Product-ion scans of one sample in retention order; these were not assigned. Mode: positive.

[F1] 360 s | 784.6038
```text
184.073 : 1.00
781.554 : 0.06
185.076 : 0.06
782.567 : 0.05
780.554 : 0.04
```

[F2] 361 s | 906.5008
```text
906.498 : 1.00
305.980 : 0.75
780.565 : 0.31
721.485 : 0.20
306.983 : 0.20
781.562 : 0.16
283.013 : 0.15
807.559 : 0.14
303.979 : 0.12
184.075 : 0.11
478.324 : 0.11
761.598 : 0.10
904.468 : 0.10
502.363 : 0.10
368.139 : 0.09
653.536 : 0.09
848.529 : 0.08
603.527 : 0.08
146.978 : 0.08
226.012 : 0.08
674.217 : 0.07
559.505 : 0.07
```

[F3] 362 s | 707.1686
```text
707.169 : 1.00
184.074 : 0.86
374.093 : 0.11
704.569 : 0.11
705.574 : 0.11
225.059 : 0.10
429.088 : 0.10
373.099 : 0.10
185.077 : 0.09
341.018 : 0.09
355.067 : 0.08
356.073 : 0.08
285.010 : 0.07
431.090 : 0.07
340.293 : 0.07
357.072 : 0.07
703.565 : 0.07
372.094 : 0.06
124.998 : 0.06
224.062 : 0.05
663.810 : 0.05
95.089 : 0.05
```

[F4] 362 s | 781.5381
```text
184.073 : 1.00
597.485 : 0.04
185.075 : 0.04
721.481 : 0.04
146.981 : 0.02
575.502 : 0.02
```

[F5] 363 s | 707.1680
```text
707.173 : 1.00
184.074 : 0.93
703.584 : 0.15
705.582 : 0.11
185.074 : 0.09
357.070 : 0.09
223.065 : 0.08
447.118 : 0.08
704.593 : 0.07
355.075 : 0.07
371.099 : 0.07
372.083 : 0.07
299.084 : 0.07
356.068 : 0.06
373.098 : 0.06
80.947 : 0.06
297.087 : 0.06
450.112 : 0.06
125.002 : 0.05
298.086 : 0.05
301.062 : 0.05
266.999 : 0.05
```

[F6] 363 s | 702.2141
```text
184.075 : 1.00
355.072 : 0.99
371.101 : 0.78
339.287 : 0.55
299.069 : 0.48
359.028 : 0.34
313.270 : 0.33
357.079 : 0.32
297.084 : 0.30
429.087 : 0.28
185.076 : 0.25
281.049 : 0.25
223.061 : 0.25
372.093 : 0.24
373.101 : 0.24
430.097 : 0.21
301.065 : 0.17
700.513 : 0.15
285.008 : 0.14
362.393 : 0.13
446.131 : 0.13
301.087 : 0.13
```

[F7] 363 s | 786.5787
```text
184.073 : 1.00
784.585 : 0.25
185.076 : 0.06
```

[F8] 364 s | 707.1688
```text
184.073 : 1.00
707.165 : 0.99
704.579 : 0.24
358.070 : 0.15
703.566 : 0.14
705.581 : 0.14
448.118 : 0.09
251.256 : 0.08
299.063 : 0.08
372.110 : 0.08
237.109 : 0.07
506.101 : 0.07
359.034 : 0.06
429.108 : 0.06
266.286 : 0.06
380.133 : 0.06
487.413 : 0.06
615.444 : 0.06
227.047 : 0.06
286.012 : 0.06
343.016 : 0.06
357.051 : 0.06
```

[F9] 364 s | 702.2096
```text
184.074 : 1.00
339.293 : 0.36
356.073 : 0.22
355.072 : 0.20
337.280 : 0.19
364.267 : 0.16
371.108 : 0.15
297.086 : 0.14
299.064 : 0.14
562.523 : 0.14
408.767 : 0.13
285.009 : 0.12
445.117 : 0.12
429.085 : 0.12
430.074 : 0.11
281.048 : 0.10
457.064 : 0.10
266.991 : 0.10
227.036 : 0.10
431.087 : 0.09
300.061 : 0.09
185.076 : 0.08
```

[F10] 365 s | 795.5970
```text
184.073 : 1.00
792.589 : 0.11
185.077 : 0.09
780.561 : 0.04
793.584 : 0.04
186.074 : 0.03
146.981 : 0.03
124.999 : 0.03
478.326 : 0.03
795.597 : 0.02
```

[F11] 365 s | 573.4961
```text
573.494 : 1.00
81.066 : 0.05
414.276 : 0.05
213.238 : 0.04
335.164 : 0.04
520.509 : 0.04
571.424 : 0.04
266.242 : 0.04
571.224 : 0.04
269.230 : 0.04
530.369 : 0.04
391.727 : 0.03
249.108 : 0.03
570.458 : 0.03
137.060 : 0.03
555.156 : 0.03
435.093 : 0.03
571.383 : 0.03
344.111 : 0.03
299.102 : 0.03
480.217 : 0.03
537.337 : 0.03
```

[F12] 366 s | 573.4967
```text
573.497 : 1.00
434.889 : 0.04
344.214 : 0.04
479.306 : 0.04
263.123 : 0.03
516.414 : 0.03
264.273 : 0.03
173.075 : 0.03
289.231 : 0.03
441.253 : 0.03
520.484 : 0.03
405.329 : 0.02
175.001 : 0.02
533.664 : 0.02
236.245 : 0.02
430.068 : 0.02
570.499 : 0.02
571.235 : 0.02
281.136 : 0.02
295.315 : 0.02
571.383 : 0.02
552.238 : 0.02
```

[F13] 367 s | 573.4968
```text
573.497 : 1.00
478.344 : 0.04
198.187 : 0.04
157.068 : 0.04
112.108 : 0.04
502.428 : 0.03
287.115 : 0.03
391.055 : 0.03
215.125 : 0.03
119.948 : 0.03
548.948 : 0.03
570.441 : 0.02
478.315 : 0.02
570.562 : 0.02
235.080 : 0.02
```

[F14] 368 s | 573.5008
```text
573.496 : 1.00
571.466 : 0.10
281.257 : 0.06
424.297 : 0.06
571.309 : 0.06
571.248 : 0.06
298.145 : 0.05
323.233 : 0.05
570.398 : 0.05
183.175 : 0.05
363.175 : 0.04
452.287 : 0.04
571.389 : 0.04
346.316 : 0.04
403.268 : 0.03
439.199 : 0.03
```

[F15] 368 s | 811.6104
```text
184.073 : 1.00
808.582 : 0.28
809.584 : 0.17
811.599 : 0.10
807.574 : 0.10
146.980 : 0.08
749.506 : 0.07
625.516 : 0.05
185.075 : 0.04
748.498 : 0.03
751.520 : 0.03
750.518 : 0.03
603.536 : 0.03
624.502 : 0.02
626.524 : 0.02
```

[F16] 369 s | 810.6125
```text
184.073 : 1.00
808.582 : 0.56
807.571 : 0.37
806.568 : 0.35
810.601 : 0.34
146.981 : 0.10
623.500 : 0.08
747.492 : 0.08
185.076 : 0.07
749.510 : 0.07
625.512 : 0.06
624.505 : 0.06
748.496 : 0.06
626.521 : 0.04
750.505 : 0.03
601.518 : 0.03
603.540 : 0.02
602.521 : 0.02
```

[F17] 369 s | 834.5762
```text
184.073 : 1.00
832.579 : 0.21
185.078 : 0.06
831.563 : 0.06
146.982 : 0.06
651.533 : 0.05
649.513 : 0.05
650.509 : 0.04
773.512 : 0.04
775.544 : 0.03
780.552 : 0.02
830.564 : 0.02
806.583 : 0.02
776.628 : 0.02
```

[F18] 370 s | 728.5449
```text
184.073 : 1.00
337.274 : 0.27
392.302 : 0.11
685.438 : 0.10
338.269 : 0.10
339.288 : 0.10
686.433 : 0.09
462.284 : 0.07
86.095 : 0.06
121.098 : 0.06
125.000 : 0.06
390.284 : 0.06
308.303 : 0.06
393.303 : 0.05
340.291 : 0.04
591.533 : 0.04
166.063 : 0.04
482.437 : 0.04
588.544 : 0.04
420.189 : 0.04
245.217 : 0.04
390.246 : 0.04
```

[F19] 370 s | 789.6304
```text
184.073 : 1.00
786.601 : 0.28
787.606 : 0.15
185.076 : 0.10
785.589 : 0.08
186.076 : 0.02
```

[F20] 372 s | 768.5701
```text
184.072 : 1.00
766.571 : 0.20
629.550 : 0.04
185.075 : 0.03
186.076 : 0.02
```

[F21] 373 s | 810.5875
```text
184.073 : 1.00
808.582 : 0.30
806.571 : 0.20
807.568 : 0.17
623.496 : 0.08
146.980 : 0.07
748.497 : 0.06
749.515 : 0.06
624.505 : 0.05
185.076 : 0.05
747.498 : 0.05
625.510 : 0.04
626.518 : 0.03
750.505 : 0.03
603.537 : 0.03
807.636 : 0.03
86.096 : 0.02
```

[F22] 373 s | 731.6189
```text
184.073 : 1.00
337.272 : 0.24
338.278 : 0.18
339.285 : 0.11
587.544 : 0.09
392.292 : 0.06
728.544 : 0.06
393.300 : 0.04
185.082 : 0.04
184.113 : 0.04
687.458 : 0.04
307.297 : 0.03
394.315 : 0.03
460.281 : 0.03
729.662 : 0.03
343.332 : 0.03
124.998 : 0.03
729.521 : 0.03
391.280 : 0.03
729.567 : 0.03
186.076 : 0.03
398.760 : 0.03
```

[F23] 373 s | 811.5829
```text
184.073 : 1.00
808.585 : 0.26
809.586 : 0.16
807.569 : 0.11
185.077 : 0.07
146.982 : 0.06
625.514 : 0.05
749.511 : 0.04
603.534 : 0.03
750.512 : 0.03
124.999 : 0.02
264.268 : 0.02
748.504 : 0.02
```

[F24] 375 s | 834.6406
```text
184.073 : 1.00
832.582 : 0.13
773.505 : 0.04
774.508 : 0.03
649.522 : 0.03
185.073 : 0.02
146.986 : 0.02
124.999 : 0.02
775.589 : 0.02
831.571 : 0.02
```

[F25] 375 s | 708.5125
```text
663.460 : 1.00
495.268 : 0.42
607.403 : 0.37
664.450 : 0.34
184.072 : 0.32
551.339 : 0.24
383.146 : 0.13
643.528 : 0.13
496.267 : 0.12
705.125 : 0.12
287.241 : 0.11
705.600 : 0.11
257.135 : 0.10
308.307 : 0.10
615.621 : 0.10
135.106 : 0.10
374.101 : 0.09
527.411 : 0.09
478.757 : 0.09
165.128 : 0.09
129.939 : 0.08
502.340 : 0.08
```

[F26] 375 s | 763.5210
```text
184.073 : 1.00
760.580 : 0.31
185.076 : 0.14
759.574 : 0.13
761.584 : 0.09
186.078 : 0.03
101.070 : 0.02
```

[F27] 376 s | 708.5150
```text
607.391 : 1.00
663.453 : 0.90
708.518 : 0.62
664.461 : 0.54
551.336 : 0.51
495.263 : 0.34
608.391 : 0.32
184.073 : 0.31
439.223 : 0.14
134.090 : 0.14
267.176 : 0.14
552.326 : 0.13
706.536 : 0.13
609.319 : 0.12
372.788 : 0.11
609.384 : 0.10
241.143 : 0.10
539.027 : 0.10
649.249 : 0.10
441.217 : 0.10
706.000 : 0.10
181.156 : 0.09
```

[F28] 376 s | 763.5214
```text
184.073 : 1.00
760.582 : 0.23
759.572 : 0.12
185.075 : 0.12
761.587 : 0.10
101.069 : 0.03
186.076 : 0.03
```

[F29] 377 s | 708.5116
```text
663.452 : 1.00
708.510 : 0.98
664.467 : 0.70
607.387 : 0.57
551.327 : 0.43
495.264 : 0.40
705.593 : 0.32
184.072 : 0.29
185.077 : 0.23
608.386 : 0.19
706.484 : 0.18
552.347 : 0.16
663.513 : 0.15
553.340 : 0.14
607.330 : 0.13
687.039 : 0.13
666.331 : 0.12
472.289 : 0.11
705.707 : 0.11
283.831 : 0.11
529.494 : 0.11
400.994 : 0.10
```

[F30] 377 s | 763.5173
```text
184.073 : 1.00
760.582 : 0.23
185.076 : 0.14
759.576 : 0.14
761.583 : 0.08
101.071 : 0.04
186.075 : 0.04
125.000 : 0.02
```

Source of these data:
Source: Homo sapiens
Acquired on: maXis
Preparation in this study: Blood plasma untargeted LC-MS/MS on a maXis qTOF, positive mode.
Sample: time: 030 min after dosing; clinical group: before antibiotics; material: blood plasma; treatment: probe drugs (omeprazole, dextromethorphan, caffeine, midazolam); method: LC-MS/MS positive mode maXis
Project: INN - Drug Metabolism Blood
